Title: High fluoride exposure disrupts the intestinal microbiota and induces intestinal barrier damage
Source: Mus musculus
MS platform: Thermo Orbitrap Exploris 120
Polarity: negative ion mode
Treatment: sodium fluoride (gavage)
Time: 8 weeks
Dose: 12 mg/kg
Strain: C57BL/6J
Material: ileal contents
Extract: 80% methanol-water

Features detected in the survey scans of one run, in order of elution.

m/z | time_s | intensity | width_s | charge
206.082 | 223 | 1.3e6 | 2 | 1
493.098 | 223 | 3.7e5 | 3 | -
462.215 | 223 | 3.6e5 | 8 | -
869.343 | 223 | 1.6e6 | 1 | 2
618.286 | 223 | 5.4e5 | 2 | 2
173.081 | 223 | 2.5e6 | 2 | 1
933.207 | 223 | 2.0e6 | 1 | 1
399.165 | 223 | 1.6e6 | 4 | -
369.111 | 223 | 1.2e6 | 3 | -
324.054 | 223 | 1.0e6 | 2 | 1
71.255 | 223 | 9.3e5 | 2 | -
803.322 | 223 | 8.6e5 | 1 | 2
659.279 | 223 | 6.0e5 | 2 | 2
637.176 | 223 | 5.6e5 | 2 | 1
497.215 | 223 | 5.3e5 | 10 | -
525.270 | 223 | 4.4e5 | 3 | -
834.340 | 224 | 1.8e6 | 1 | 2
685.299 | 224 | 1.2e6 | 2 | 2
857.343 | 224 | 8.9e5 | 2 | 2
552.267 | 224 | 6.8e5 | 2 | -
71.311 | 224 | 5.9e5 | 2 | -
570.255 | 224 | 5.7e5 | 2 | 2
273.134 | 224 | 5.5e5 | 3 | -
398.138 | 224 | 4.8e5 | 2 | -
429.175 | 224 | 3.5e5 | 3 | -
383.170 | 224 | 1.6e6 | 3 | 1
494.093 | 224 | 1.5e6 | 3 | 1
909.208 | 224 | 1.5e6 | 2 | 1
768.319 | 224 | 1.2e6 | 2 | 2
619.112 | 224 | 6.0e5 | 2 | -
435.223 | 224 | 5.1e5 | 2 | -
791.321 | 224 | 4.8e5 | 1 | 2
303.090 | 224 | 4.6e5 | 5 | -
899.177 | 224 | 4.5e5 | 2 | 1
636.277 | 224 | 4.2e5 | 2 | 2
634.212 | 224 | 4.1e5 | 1 | -
893.353 | 224 | 3.9e5 | 2 | 2
607.165 | 224 | 3.5e5 | 2 | -
293.106 | 224 | 1.5e6 | 4 | 1
547.238 | 224 | 1.0e6 | 2 | 1
298.042 | 224 | 5.1e5 | 4 | -
404.218 | 224 | 4.6e5 | 2 | -
545.091 | 224 | 3.6e5 | 2 | -
877.181 | 224 | 2.4e6 | 2 | 1
269.045 | 224 | 1.8e6 | 3 | 1
775.309 | 224 | 6.9e5 | 2 | 2
841.330 | 224 | 6.8e5 | 2 | 2
669.273 | 224 | 6.5e5 | 2 | -
413.123 | 224 | 6.3e5 | 3 | 1
491.083 | 224 | 4.3e5 | 2 | -
552.769 | 224 | 4.2e5 | 3 | -
405.211 | 224 | 4.2e5 | 2 | -
417.212 | 224 | 4.1e5 | 3 | -
661.129 | 224 | 4.0e5 | 1 | -
419.191 | 224 | 3.7e5 | 3 | -
553.101 | 225 | 3.1e6 | 3 | 1
163.040 | 225 | 2.3e6 | 3 | 1
423.168 | 225 | 1.3e6 | 10 | -
361.150 | 225 | 9.5e5 | 4 | -
891.160 | 225 | 8.4e5 | 2 | 1
372.156 | 225 | 3.7e5 | 3 | -
962.383 | 225 | 3.7e5 | 2 | 1
753.315 | 225 | 3.5e5 | 1 | -
481.054 | 225 | 9.6e5 | 2 | 1
379.211 | 225 | 9.3e5 | 3 | 1
242.139 | 225 | 9.0e5 | 2 | -
508.072 | 225 | 7.9e5 | 3 | -
877.340 | 225 | 7.5e5 | 2 | 2
665.281 | 225 | 6.5e5 | 2 | 1
976.362 | 225 | 5.5e5 | 2 | 1
231.077 | 225 | 5.1e5 | 2 | -
870.851 | 225 | 4.1e5 | 4 | -
362.164 | 225 | 3.9e5 | 4 | -
192.066 | 225 | 3.8e5 | 2 | -
760.303 | 225 | 3.8e5 | 1 | 2
389.123 | 225 | 3.6e5 | 3 | -
546.273 | 225 | 7.1e5 | 13 | 1
393.118 | 225 | 4.4e5 | 2 | -
815.389 | 225 | 3.9e5 | 2 | 1
463.087 | 225 | 3.8e5 | 3 | -
672.286 | 225 | 3.7e5 | 2 | -
472.254 | 226 | 7.5e5 | 2 | 1
346.132 | 226 | 3.7e5 | 4 | -
579.207 | 226 | 3.6e5 | 2 | -
413.144 | 226 | 1.8e6 | 2 | 1
519.114 | 226 | 1.0e6 | 2 | 1
701.307 | 226 | 8.6e5 | 3 | -
626.285 | 226 | 6.5e5 | 2 | 2
565.191 | 226 | 4.9e5 | 2 | 1
579.171 | 226 | 4.0e5 | 3 | 1
371.127 | 226 | 1.2e6 | 3 | 1
323.116 | 226 | 5.0e5 | 5 | -
345.147 | 226 | 4.0e5 | 1 | -
499.254 | 226 | 3.6e5 | 4 | -
431.191 | 226 | 3.5e5 | 2 | -
565.119 | 226 | 1.5e6 | 3 | 1
621.266 | 226 | 1.0e6 | 3 | 1
448.181 | 226 | 9.5e5 | 2 | 1
593.186 | 226 | 7.2e5 | 2 | 1
112.985 | 226 | 6.7e5 | 113 | -
